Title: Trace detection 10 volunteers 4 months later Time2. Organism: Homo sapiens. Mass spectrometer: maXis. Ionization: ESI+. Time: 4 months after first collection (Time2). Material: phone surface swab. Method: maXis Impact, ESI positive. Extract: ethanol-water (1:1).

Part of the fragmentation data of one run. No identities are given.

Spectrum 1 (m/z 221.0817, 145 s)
(111.0860,22) / (123.1210,18) / (124.1212,18) / (137.0813,20) / (147.0788,18) / (160.1365,17) / (166.0737,18) / (176.9090,15) / (179.1395,16) / (181.1108,16) / (189.1336,17) / (190.0735,21) / (191.0874,21) / (197.0655,16) / (203.0757,20) / (218.0871,22) / (219.0169,18) / (221.0800,100)

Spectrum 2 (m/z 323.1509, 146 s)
(97.0231,18) / (109.0232,19) / (132.0784,22) / (172.0040,21) / (172.1059,20) / (195.1028,17) / (211.1483,20) / (226.0708,24) / (242.1496,20) / (243.1013,21) / (267.0284,18) / (278.0840,19) / (279.0905,23) / (287.1203,18) / (293.1270,20) / (321.1231,19) / (321.1459,18) / (323.1492,100)

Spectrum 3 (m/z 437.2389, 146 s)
(155.0722,6) / (192.1094,6) / (196.0686,7) / (209.0770,6) / (210.1297,8) / (237.0758,6) / (237.1187,6) / (251.1228,8) / (255.1597,6) / (263.0239,6) / (322.6548,7) / (337.6903,9) / (353.1168,6) / (369.1248,8) / (382.4420,6) / (389.1577,6) / (408.1342,6) / (437.2346,100)

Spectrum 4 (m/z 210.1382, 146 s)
(85.1008,3) / (99.0458,5) / (135.0500,3) / (137.0823,5) / (149.0639,3) / (150.0786,3) / (153.0917,6) / (164.0949,12) / (165.1017,4) / (166.0660,3) / (168.1138,4) / (169.1242,4) / (179.0661,4) / (184.1192,3) / (188.0686,3) / (193.1319,11) / (207.7898,4) / (210.1352,100)

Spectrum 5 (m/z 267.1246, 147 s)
(82.0750,24) / (99.0468,20) / (149.0598,17) / (151.0735,22) / (159.9955,18) / (179.0703,18) / (183.1386,24) / (185.1343,22) / (191.1149,21) / (191.8034,18) / (207.0914,22) / (209.0857,18) / (222.0818,18) / (224.0764,20) / (229.0370,21) / (249.1106,70) / (249.1446,20) / (267.1216,100)

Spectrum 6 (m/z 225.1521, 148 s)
(85.0263,28) / (95.0495,30) / (107.0869,26) / (125.0944,27) / (133.1012,27) / (148.0484,28) / (149.0599,50) / (155.0712,45) / (167.0688,28) / (177.0654,26) / (179.0731,30) / (189.1277,31) / (191.0600,33) / (205.0907,31) / (207.1386,100) / (209.1520,28) / (214.0503,30) / (225.1521,75)

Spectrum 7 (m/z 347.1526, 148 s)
(135.0733,39) / (175.0795,71) / (181.0904,71) / (185.0806,42) / (205.1021,60) / (211.0742,96) / (222.0820,43) / (225.0917,39) / (283.0732,40) / (301.1119,67) / (303.1162,64) / (303.1509,39) / (304.0698,41) / (304.1774,39) / (309.1332,41) / (311.1281,100) / (322.2049,40) / (347.1564,58)

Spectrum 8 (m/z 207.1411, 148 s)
(85.0660,41) / (95.0902,46) / (103.0499,40) / (121.0344,54) / (123.0837,52) / (125.9868,45) / (130.0484,43) / (140.0449,42) / (144.0009,44) / (149.0977,100) / (161.0521,41) / (163.1120,47) / (165.1262,64) / (178.0254,42) / (185.0099,44) / (195.0738,46) / (196.0744,46) / (205.1362,45)

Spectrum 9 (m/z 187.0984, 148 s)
(81.0693,24) / (95.0843,37) / (97.9861,24) / (99.0469,27) / (105.0724,25) / (123.0806,91) / (137.0348,33) / (140.0732,29) / (141.0901,48) / (151.0722,27) / (155.0377,24) / (160.0435,26) / (162.9697,25) / (166.0533,27) / (166.0713,35) / (169.0877,100) / (170.0917,27) / (173.0368,31)

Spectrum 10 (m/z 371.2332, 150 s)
(89.0586,32) / (123.0857,18) / (133.0866,100) / (134.0887,19) / (177.1108,25) / (181.1188,18) / (196.0352,18) / (222.0847,19) / (247.0737,19) / (265.2039,18) / (283.1715,28) / (310.0643,18) / (319.0828,18) / (328.2000,19) / (335.2153,19) / (342.6714,18) / (354.1947,19) / (369.2100,23)

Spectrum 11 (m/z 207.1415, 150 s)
(95.0875,41) / (97.0643,80) / (105.0341,38) / (107.0827,73) / (123.0789,100) / (137.0953,67) / (142.0325,47) / (143.0566,38) / (143.9984,44) / (149.0962,59) / (150.0975,43) / (151.0466,41) / (155.0524,40) / (165.0314,44) / (179.1529,40) / (189.1215,40) / (204.0685,45) / (207.1381,83)

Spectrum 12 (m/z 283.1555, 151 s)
(125.0608,6) / (127.0360,6) / (127.0764,6) / (129.0991,6) / (139.0444,6) / (143.0899,6) / (165.0928,6) / (165.9352,6) / (167.1449,6) / (180.0330,6) / (209.1197,6) / (251.0657,6) / (251.0922,6) / (265.0986,6) / (265.1405,17) / (267.1659,8) / (270.0746,6) / (283.1525,100)

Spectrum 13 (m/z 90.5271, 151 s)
(79.0154,74) / (80.0181,82) / (81.5205,33) / (88.0238,100) / (90.5301,39)

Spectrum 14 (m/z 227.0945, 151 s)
(99.0416,15) / (124.0680,12) / (149.0604,16) / (150.0600,11) / (155.0711,48) / (167.0710,21) / (173.0340,12) / (175.0820,11) / (181.0481,63) / (182.0613,15) / (192.0349,11) / (209.0806,16) / (209.1133,10) / (209.1542,12) / (211.1409,10) / (214.0763,12) / (217.1039,10) / (227.0923,100)

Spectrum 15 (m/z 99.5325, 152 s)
(82.0209,65) / (88.0030,83) / (89.0019,37) / (97.0153,100)

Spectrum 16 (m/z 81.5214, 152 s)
(75.3889,28) / (75.5618,49) / (79.0152,100)

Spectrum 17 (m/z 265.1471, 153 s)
(119.0914,38) / (138.0408,37) / (138.0922,39) / (144.0606,37) / (155.0847,42) / (175.0788,56) / (183.1144,41) / (187.0784,38) / (190.9940,44) / (193.1436,41) / (204.0659,37) / (206.0037,37) / (214.0736,46) / (232.0468,48) / (243.0829,39) / (244.0789,48) / (249.1132,100) / (255.0868,51)

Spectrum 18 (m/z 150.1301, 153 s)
(91.0564,4) / (95.0863,4) / (98.9934,3) / (106.0350,4) / (121.0409,3) / (121.0628,3) / (121.1044,4) / (123.0443,3) / (123.0830,4) / (129.9940,4) / (132.0035,12) / (135.0547,4) / (135.1045,3) / (136.1091,7) / (138.0455,3) / (142.0255,5) / (147.0548,3) / (150.1280,100)

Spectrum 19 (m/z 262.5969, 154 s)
(80.0574,16) / (95.0533,26) / (98.9736,25) / (123.0777,62) / (141.0935,25) / (165.0597,18) / (187.0997,20) / (193.0662,17) / (228.0804,17) / (229.1054,17) / (230.9779,17) / (242.8844,17) / (243.1255,36) / (243.1516,20) / (244.1309,18) / (251.0892,100) / (255.7993,18) / (261.0796,26)

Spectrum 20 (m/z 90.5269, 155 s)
(79.0171,66) / (88.0217,100)

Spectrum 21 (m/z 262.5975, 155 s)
(98.9753,24) / (137.0558,9) / (138.0314,8) / (158.9971,20) / (168.0984,9) / (182.0630,8) / (194.0398,9) / (200.1473,9) / (206.0674,16) / (209.1296,9) / (218.0668,16) / (227.0760,9) / (228.0924,10) / (236.0772,15) / (248.0669,9) / (251.0866,100) / (252.0855,15) / (260.0950,16)

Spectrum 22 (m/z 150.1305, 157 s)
(106.0658,3) / (107.0513,5) / (110.0084,3) / (121.0650,7) / (123.0438,3) / (127.8742,5) / (128.0194,6) / (129.9463,4) / (132.0065,10) / (134.0920,4) / (135.1033,3) / (136.1068,3) / (136.9929,5) / (138.0735,4) / (139.0552,5) / (146.0304,3) / (147.9975,5) / (150.1281,100)

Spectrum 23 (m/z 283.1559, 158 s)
(137.0604,12) / (141.0949,11) / (143.0853,12) / (152.0316,11) / (152.1592,11) / (163.0739,11) / (183.0041,14) / (197.0649,11) / (205.0707,12) / (205.1220,13) / (209.0810,14) / (211.0932,17) / (243.2427,13) / (251.0853,33) / (262.1147,11) / (265.1417,35) / (281.1434,21) / (283.1523,100)

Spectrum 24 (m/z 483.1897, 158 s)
(137.0597,9) / (167.0668,6) / (184.0637,5) / (185.0559,5) / (251.0764,5) / (255.1324,5) / (267.1544,7) / (269.1289,6) / (281.1322,11) / (283.1231,5) / (285.1144,6) / (295.1206,5) / (297.1163,5) / (298.1172,6) / (315.1263,16) / (395.1643,5) / (481.2638,74) / (483.1858,100)

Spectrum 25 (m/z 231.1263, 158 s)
(107.0498,33) / (111.0777,33) / (117.0348,35) / (139.0795,31) / (140.9933,36) / (149.0526,32) / (160.0560,30) / (166.0994,30) / (167.0421,31) / (171.0867,32) / (177.0892,34) / (187.0648,33) / (191.0738,32) / (195.1045,54) / (203.0692,32) / (214.1481,100) / (215.1313,30) / (231.1226,67)

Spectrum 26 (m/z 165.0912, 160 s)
(84.9593,31) / (97.0310,45) / (97.9881,16) / (102.9731,30) / (125.9867,37) / (130.0052,36) / (130.9965,32) / (131.0535,41) / (132.0578,42) / (133.0661,40) / (136.9858,26) / (137.0697,28) / (142.0373,53) / (143.9889,28) / (148.1088,33) / (153.0418,43) / (157.0688,41) / (165.0909,100)

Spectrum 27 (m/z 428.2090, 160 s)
(104.1068,40) / (124.9997,7) / (125.0921,7) / (133.0989,7) / (147.0306,7) / (169.0855,7) / (184.0739,100) / (185.0857,9) / (207.0992,8) / (217.0746,8) / (225.1190,12) / (237.1036,7) / (261.0751,7) / (268.0998,7) / (336.1600,10) / (388.0792,7) / (410.1926,15) / (428.2050,91)

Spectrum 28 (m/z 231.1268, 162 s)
(99.0826,12) / (105.0721,11) / (111.0790,11) / (121.1016,24) / (133.1098,10) / (139.0749,18) / (144.0489,12) / (149.1026,17) / (157.0856,27) / (167.1094,15) / (172.1270,11) / (174.9980,13) / (189.1257,17) / (195.1003,16) / (207.0564,11) / (209.1522,11) / (213.1139,26) / (231.1237,100)

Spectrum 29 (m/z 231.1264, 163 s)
(93.0998,15) / (111.0811,29) / (121.1015,27) / (129.0959,15) / (157.0886,37) / (162.0575,16) / (167.1056,36) / (175.0983,16) / (177.0918,19) / (184.1095,16) / (185.1227,16) / (187.0729,16) / (190.0929,17) / (195.0977,20) / (205.1390,15) / (213.1134,100) / (214.1143,35) / (223.0880,15)

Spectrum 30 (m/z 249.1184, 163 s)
(111.0800,18) / (129.0910,10) / (131.0875,8) / (139.0773,19) / (139.1105,11) / (149.0987,10) / (157.0862,39) / (167.1055,20) / (175.0976,15) / (185.1172,12) / (187.0772,9) / (195.1016,12) / (203.1286,13) / (204.0795,11) / (213.1136,100) / (214.1153,11) / (231.1232,68) / (232.1278,15)

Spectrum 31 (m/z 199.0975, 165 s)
(108.0364,9) / (123.0792,7) / (134.1035,8) / (135.9606,7) / (138.9941,7) / (139.0716,8) / (144.0798,8) / (146.0790,9) / (146.9631,7) / (154.0900,8) / (158.9727,8) / (175.0637,8) / (178.0573,9) / (180.0893,8) / (181.1262,8) / (183.1037,7) / (189.0407,7) / (199.0961,100)

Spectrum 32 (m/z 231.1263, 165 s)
(111.0807,22) / (121.1022,23) / (146.9679,24) / (151.1152,27) / (153.0522,37) / (156.1697,22) / (157.0871,41) / (162.0525,43) / (163.0333,23) / (179.0598,29) / (185.1247,26) / (196.0800,24) / (213.1151,50) / (214.0474,24) / (214.1126,28) / (221.0984,23) / (223.0916,23) / (231.1227,100)

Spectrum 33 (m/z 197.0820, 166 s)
(85.0972,4) / (114.8683,4) / (114.9686,4) / (121.1001,4) / (125.1003,5) / (127.0049,4) / (135.0456,4) / (137.0594,6) / (151.1080,4) / (153.0518,4) / (154.0349,7) / (163.0447,6) / (166.0329,4) / (169.1219,4) / (171.0745,5) / (177.0973,4) / (179.1099,5) / (197.0793,100)

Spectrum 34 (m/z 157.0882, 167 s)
(82.0787,19) / (83.0860,84) / (84.0887,17) / (111.0811,77) / (112.0867,22) / (113.0960,22) / (117.9626,19) / (124.0527,24) / (126.0467,24) / (126.0981,17) / (129.0892,23) / (129.1264,25) / (132.9492,23) / (139.0743,35) / (140.0780,18) / (146.0616,27) / (149.0600,21) / (157.0852,100)

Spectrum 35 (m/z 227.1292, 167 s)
(91.0535,3) / (113.0644,3) / (114.0931,5) / (127.1147,3) / (147.1296,3) / (151.1142,3) / (163.9570,4) / (167.1461,4) / (182.0782,7) / (184.0745,4) / (191.0683,3) / (191.1410,4) / (193.0541,3) / (201.1086,3) / (205.0935,4) / (209.1174,3) / (209.1541,15) / (227.1268,100)

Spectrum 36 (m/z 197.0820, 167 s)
(95.0883,8) / (97.1036,8) / (111.0106,9) / (117.0434,9) / (125.0571,8) / (137.0616,8) / (151.1079,7) / (155.0277,11) / (164.0691,11) / (166.9804,8) / (167.0010,9) / (172.9870,10) / (174.0671,10) / (179.1069,16) / (184.0826,8) / (187.2309,8) / (188.0842,10) / (197.0795,100)

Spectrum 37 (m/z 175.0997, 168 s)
(83.0878,22) / (88.0918,23) / (111.0799,33) / (111.9372,27) / (115.9651,22) / (130.0507,27) / (133.0730,28) / (139.0793,45) / (140.1367,22) / (143.0710,24) / (145.0488,33) / (154.0595,57) / (157.0864,100) / (158.0945,23) / (164.0679,30) / (165.0648,31) / (169.0363,25) / (175.0987,88)

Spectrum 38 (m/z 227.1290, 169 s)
(99.0449,7) / (111.0830,3) / (123.0829,6) / (127.0720,3) / (127.1146,4) / (149.0938,4) / (151.0784,3) / (164.0695,10) / (173.1343,9) / (176.0762,3) / (183.1116,3) / (185.0612,4) / (191.1440,7) / (199.0955,3) / (209.0816,5) / (209.1532,11) / (210.1581,7) / (227.1266,100)

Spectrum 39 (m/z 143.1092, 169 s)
(81.0684,16) / (82.0227,14) / (83.0856,12) / (84.9595,19) / (85.0677,15) / (97.0999,46) / (99.0765,15) / (101.0274,12) / (106.0329,13) / (125.0609,12) / (125.0975,100) / (125.1455,12) / (125.9840,22) / (126.0974,30) / (133.9790,16) / (135.0500,15) / (140.0602,16) / (143.1076,93)

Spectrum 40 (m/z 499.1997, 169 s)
(151.0402,18) / (153.0181,9) / (153.0590,14) / (181.0502,22) / (183.0793,6) / (185.0818,8) / (201.0012,6) / (227.1248,8) / (227.1614,6) / (228.0848,6) / (253.0690,9) / (267.1598,12) / (293.1386,8) / (295.1502,14) / (297.1726,7) / (369.1465,6) / (497.2691,7) / (499.1931,100)

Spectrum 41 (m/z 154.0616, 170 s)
(91.0545,6) / (95.0877,5) / (107.0498,5) / (108.9838,6) / (109.1043,11) / (121.0446,15) / (122.0480,5) / (123.0470,5) / (127.0335,18) / (130.0461,5) / (132.0418,6) / (134.0505,6) / (137.1000,5) / (141.0491,7) / (143.0257,5) / (150.0967,6) / (151.0337,9) / (154.0592,100)

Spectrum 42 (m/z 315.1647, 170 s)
(117.0692,15) / (128.0453,16) / (151.0407,35) / (161.0979,16) / (165.1313,16) / (211.0755,100) / (212.0816,33) / (225.0929,62) / (235.1066,18) / (237.0913,19) / (279.0973,18) / (279.1397,100) / (280.1453,26) / (281.1702,18) / (293.0611,22) / (297.1492,74) / (298.1483,19) / (305.0988,23)

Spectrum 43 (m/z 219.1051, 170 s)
(115.0496,7) / (126.0443,7) / (129.0691,11) / (132.0899,7) / (155.0723,8) / (155.1119,8) / (158.0730,8) / (159.0804,15) / (163.0738,7) / (170.0729,7) / (174.0678,22) / (176.0763,7) / (183.1024,11) / (189.0931,31) / (190.0682,8) / (195.0501,7) / (201.0908,15) / (219.1028,100)

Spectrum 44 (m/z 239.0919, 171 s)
(83.0860,11) / (94.0315,15) / (121.0474,12) / (121.1000,12) / (135.0778,15) / (141.0925,12) / (143.0805,13) / (150.0650,12) / (151.0369,12) / (151.0785,14) / (166.0737,12) / (169.0492,12) / (187.1491,11) / (192.0736,11) / (200.0712,11) / (207.0561,14) / (220.1019,17) / (239.0879,100)

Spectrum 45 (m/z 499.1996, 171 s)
(102.0623,56) / (151.0373,54) / (153.0180,100) / (169.0499,49) / (181.0867,77) / (185.0843,69) / (186.0942,50) / (229.0583,48) / (266.1367,54) / (267.1573,60) / (271.1010,69) / (281.1541,57) / (312.1567,45) / (315.0741,71) / (316.1533,46) / (345.0593,48) / (426.1565,45) / (497.2251,45)

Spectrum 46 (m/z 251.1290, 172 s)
(107.0870,82) / (153.0614,75) / (153.0912,75) / (163.0715,72) / (182.0390,86) / (182.0659,75) / (182.0981,73) / (193.0764,73) / (196.0328,82) / (204.1173,75) / (207.1458,77) / (209.0083,75) / (211.0677,84) / (216.1462,75) / (220.1114,100) / (223.0810,76) / (230.1109,78) / (233.1488,80)

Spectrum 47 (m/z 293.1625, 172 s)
(103.0419,18) / (109.1012,38) / (113.0667,18) / (127.1081,18) / (155.1069,66) / (155.1384,19) / (156.1127,32) / (169.0495,41) / (173.1171,61) / (205.0905,32) / (211.0696,19) / (212.0317,19) / (218.1052,21) / (229.1430,24) / (233.0741,20) / (253.1043,27) / (275.1497,100) / (275.1783,18)

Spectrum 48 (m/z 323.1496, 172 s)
(135.0826,15) / (137.0590,24) / (180.0440,18) / (181.0528,19) / (188.0025,16) / (197.0428,14) / (197.1154,15) / (199.0818,16) / (231.1354,15) / (243.1142,14) / (266.1029,23) / (269.1471,14) / (275.0914,17) / (283.1185,15) / (290.0954,71) / (291.0901,15) / (321.1319,28) / (323.1471,100)

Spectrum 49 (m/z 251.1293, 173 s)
(93.0692,69) / (125.0956,69) / (126.1026,79) / (129.0722,80) / (159.0481,78) / (175.0612,72) / (178.0998,79) / (203.0495,74) / (207.0671,64) / (219.1059,73) / (221.0779,76) / (223.0679,83) / (228.1676,72) / (229.0840,80) / (233.1883,79) / (234.1252,100) / (237.0700,70) / (243.1482,79)

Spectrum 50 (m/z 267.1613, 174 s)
(99.0444,13) / (109.0692,6) / (125.0987,5) / (129.0775,6) / (155.0623,6) / (160.0836,6) / (167.1050,14) / (181.0893,6) / (187.0750,8) / (189.0871,12) / (193.0263,6) / (213.1271,8) / (231.1351,7) / (237.1253,5) / (249.1122,100) / (249.1474,14) / (257.8595,5) / (267.1578,59)

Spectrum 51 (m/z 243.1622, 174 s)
(85.0650,58) / (110.0375,41) / (119.0891,38) / (120.0902,37) / (121.1065,37) / (125.0938,77) / (133.1038,38) / (143.1034,51) / (149.0937,39) / (183.1170,39) / (187.0456,44) / (207.1024,100) / (208.0596,41) / (222.1233,42) / (223.1002,39) / (225.1517,60) / (231.0673,38) / (243.1647,63)

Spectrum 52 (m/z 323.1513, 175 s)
(104.0645,34) / (137.0603,52) / (151.0813,39) / (164.0613,35) / (171.0683,41) / (181.0498,86) / (265.0613,37) / (279.1226,56) / (290.0943,100) / (292.0921,41) / (299.0996,41) / (303.0743,37) / (303.6671,38) / (305.1321,100) / (305.1765,62) / (306.1422,46) / (313.7091,48) / (321.1257,87)

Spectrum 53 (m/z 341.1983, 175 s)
(85.0266,4) / (95.0474,5) / (127.0383,8) / (139.0738,5) / (145.0514,5) / (153.0541,5) / (181.0496,100) / (182.0554,8) / (199.0557,10) / (203.1210,5) / (271.0894,5) / (283.1467,8) / (296.1469,5) / (317.7688,5) / (318.0917,5) / (321.0839,4) / (323.1949,5) / (325.0930,14)

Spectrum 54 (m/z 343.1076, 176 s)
(95.0486,3) / (97.0281,5) / (99.0440,3) / (145.0519,4) / (155.0706,4) / (165.0559,4) / (181.0503,100) / (182.0538,13) / (193.0491,7) / (199.0611,13) / (283.1534,3) / (292.0786,3) / (303.1091,3) / (325.0920,11) / (326.1004,2) / (327.0830,5) / (341.1934,4) / (343.1064,18)

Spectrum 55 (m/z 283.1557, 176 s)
(121.0280,73) / (123.0437,56) / (152.0683,53) / (161.0647,42) / (167.0343,54) / (171.0918,39) / (178.0385,42) / (182.0495,45) / (183.0972,43) / (193.0955,39) / (201.0089,46) / (219.0175,58) / (219.1053,40) / (237.0279,51) / (249.1491,43) / (265.0970,48) / (265.1385,51) / (270.0589,100)

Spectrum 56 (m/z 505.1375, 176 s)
(107.0905,6) / (133.1015,21) / (137.0968,7) / (151.0344,5) / (181.0503,12) / (191.1430,12) / (192.1551,4) / (209.1544,15) / (210.1636,4) / (249.1151,6) / (265.1074,4) / (265.1381,7) / (267.1578,6) / (333.1434,5) / (363.0325,4) / (365.0783,4) / (403.1082,4) / (505.1315,100)

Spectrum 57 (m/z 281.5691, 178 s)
(93.0711,15) / (98.9768,15) / (121.0290,15) / (121.0979,14) / (141.0548,16) / (155.1096,16) / (181.0501,61) / (183.0999,20) / (192.1069,15) / (201.0076,14) / (203.1062,14) / (210.0742,16) / (219.0135,23) / (229.0824,14) / (237.0313,16) / (252.0826,15) / (270.0575,100) / (279.0628,26)

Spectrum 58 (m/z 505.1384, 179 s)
(149.0380,4) / (181.0540,10) / (183.0634,6) / (191.1479,5) / (193.1575,7) / (209.1555,6) / (210.1585,7) / (255.1441,4) / (267.1590,15) / (285.1249,5) / (371.2197,5) / (377.0440,4) / (449.0932,4) / (469.2368,4) / (480.1575,4) / (503.1399,7) / (503.2396,5) / (505.1318,100)

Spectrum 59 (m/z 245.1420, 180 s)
(97.1008,9) / (107.0901,6) / (125.0958,28) / (126.0980,9) / (145.0296,6) / (153.0952,7) / (164.0436,7) / (171.1015,43) / (172.1034,6) / (173.1100,9) / (189.1134,17) / (199.1321,6) / (211.1745,6) / (222.1057,5) / (227.0955,6) / (227.1261,10) / (228.1284,8) / (245.1397,100)

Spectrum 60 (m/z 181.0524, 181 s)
(93.0441,8) / (108.0260,6) / (119.0327,7) / (124.0814,7) / (125.0548,7) / (136.1184,7) / (138.0367,7) / (139.0340,6) / (141.9591,15) / (145.9563,6) / (151.0764,9) / (153.0541,15) / (158.0381,8) / (160.0837,6) / (169.0777,9) / (171.0710,7) / (172.0642,7) / (181.0505,100)

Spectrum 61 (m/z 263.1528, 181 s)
(121.0978,21) / (125.0985,48) / (153.0906,22) / (171.1052,33) / (172.1034,50) / (184.9206,20) / (209.1563,33) / (211.0704,20) / (226.0979,21) / (227.1296,57) / (227.1614,40) / (227.1860,21) / (235.0853,20) / (242.1095,21) / (245.1384,100) / (250.1084,20) / (252.1123,21) / (253.1832,20)

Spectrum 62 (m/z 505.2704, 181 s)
(109.1013,14) / (119.0847,15) / (133.0999,5) / (135.1172,19) / (137.0983,6) / (151.0388,5) / (151.1447,5) / (175.1485,12) / (181.0528,6) / (193.1593,33) / (194.1606,7) / (209.1549,8) / (211.1707,100) / (212.1749,16) / (267.1557,11) / (373.2230,24) / (374.2292,7) / (503.2194,5)

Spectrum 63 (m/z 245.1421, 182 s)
(93.0673,66) / (149.0235,35) / (154.9931,34) / (161.8361,34) / (173.1113,59) / (174.0226,36) / (183.1388,37) / (189.1120,49) / (191.1124,37) / (193.0957,39) / (206.0581,37) / (213.0816,44) / (214.0836,83) / (223.1452,38) / (226.1699,34) / (227.1281,48) / (236.1149,43) / (245.1387,100)

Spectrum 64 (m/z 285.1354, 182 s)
(109.1023,19) / (114.0953,17) / (115.0689,16) / (137.0605,40) / (151.0542,16) / (153.0818,18) / (168.0779,17) / (170.0393,17) / (184.1043,19) / (186.0781,20) / (237.0486,18) / (254.1375,18) / (266.1555,17) / (272.0607,16) / (275.0847,29) / (276.1178,18) / (282.0111,18) / (285.1313,100)

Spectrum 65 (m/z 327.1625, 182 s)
(85.0642,15) / (133.0650,30) / (137.0618,85) / (138.0634,19) / (145.0597,24) / (161.0573,18) / (163.0755,100) / (174.0751,15) / (177.0903,22) / (181.0507,37) / (193.1013,20) / (209.1579,15) / (291.1115,15) / (291.1596,20) / (295.1336,33) / (325.1153,16) / (325.1642,17) / (325.2011,32)

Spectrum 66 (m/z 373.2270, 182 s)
(109.1021,18) / (119.0871,22) / (121.0695,16) / (121.0963,22) / (133.1017,73) / (137.0611,16) / (137.0972,57) / (149.1330,19) / (153.0919,14) / (191.1427,65) / (192.1445,19) / (193.1556,61) / (196.0913,17) / (209.1538,100) / (210.1570,33) / (211.1715,43) / (313.0798,16) / (337.1645,15)

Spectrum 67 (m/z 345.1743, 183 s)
(131.0513,6) / (133.0648,31) / (137.0612,100) / (138.0627,9) / (145.0681,5) / (151.0779,11) / (155.0676,4) / (163.0767,46) / (164.0789,6) / (175.0787,5) / (181.0497,13) / (182.0553,6) / (189.0898,9) / (263.1101,5) / (295.1356,35) / (296.1366,11) / (327.1613,23) / (328.1653,11)

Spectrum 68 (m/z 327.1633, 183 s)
(123.0807,16) / (131.0497,18) / (133.0658,41) / (135.0842,15) / (137.0610,79) / (138.0650,20) / (151.0755,18) / (163.0753,50) / (175.0753,18) / (177.0906,11) / (231.1567,11) / (270.0806,11) / (274.8582,11) / (283.1044,12) / (290.1742,12) / (295.1328,34) / (325.1693,15) / (327.1597,100)

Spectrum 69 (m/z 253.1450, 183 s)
(91.0591,5) / (136.0443,6) / (139.0741,5) / (148.9750,7) / (177.0577,5) / (183.0662,5) / (195.0282,6) / (207.1020,5) / (209.1494,5) / (213.1082,6) / (217.1276,6) / (219.1021,5) / (232.0714,6) / (236.0814,6) / (237.1468,5) / (238.0272,5) / (242.0820,5) / (253.1425,100)

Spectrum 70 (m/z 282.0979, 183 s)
(98.9759,76) / (136.0838,45) / (159.0000,75) / (192.0614,46) / (195.0977,58) / (209.0759,59) / (222.0729,66) / (223.0859,63) / (224.0977,47) / (227.0596,100) / (227.1331,77) / (228.1333,62) / (245.1376,69) / (259.0855,62) / (263.1370,58) / (268.7163,46) / (272.1166,46) / (282.0938,51)

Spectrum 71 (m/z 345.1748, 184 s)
(93.0692,20) / (103.0555,23) / (111.0820,17) / (133.0690,27) / (137.0609,100) / (163.0737,80) / (181.0499,63) / (209.0437,23) / (223.1452,18) / (243.1265,18) / (245.0691,33) / (283.0883,26) / (295.1399,28) / (296.1380,24) / (301.1047,20) / (319.1102,52) / (327.1606,48) / (328.1592,20)

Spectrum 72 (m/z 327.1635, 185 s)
(95.0534,35) / (99.0430,35) / (110.0586,33) / (113.0688,33) / (146.1079,33) / (149.0964,41) / (163.0786,54) / (195.1060,53) / (227.0658,36) / (244.0677,38) / (263.1148,33) / (287.1063,54) / (291.2013,93) / (293.1759,55) / (309.1684,34) / (325.1635,43) / (325.2025,50) / (327.1595,100)

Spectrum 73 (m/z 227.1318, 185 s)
(95.0515,4) / (97.1014,7) / (107.0865,14) / (109.1024,6) / (112.9926,5) / (121.1055,5) / (125.0977,14) / (129.0537,7) / (171.1041,6) / (176.0580,4) / (184.0800,4) / (184.9884,5) / (189.1153,11) / (193.0736,4) / (205.0782,4) / (207.0278,5) / (214.0883,5) / (227.1286,100)

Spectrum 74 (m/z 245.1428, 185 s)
(97.1010,9) / (107.0870,4) / (125.0958,18) / (126.1006,2) / (135.0815,3) / (143.1061,2) / (153.0906,2) / (171.0406,2) / (171.1024,18) / (172.1047,4) / (184.0405,2) / (189.1135,11) / (190.1168,3) / (198.0544,3) / (227.1292,18) / (228.1337,6) / (228.1645,2) / (245.1398,100)
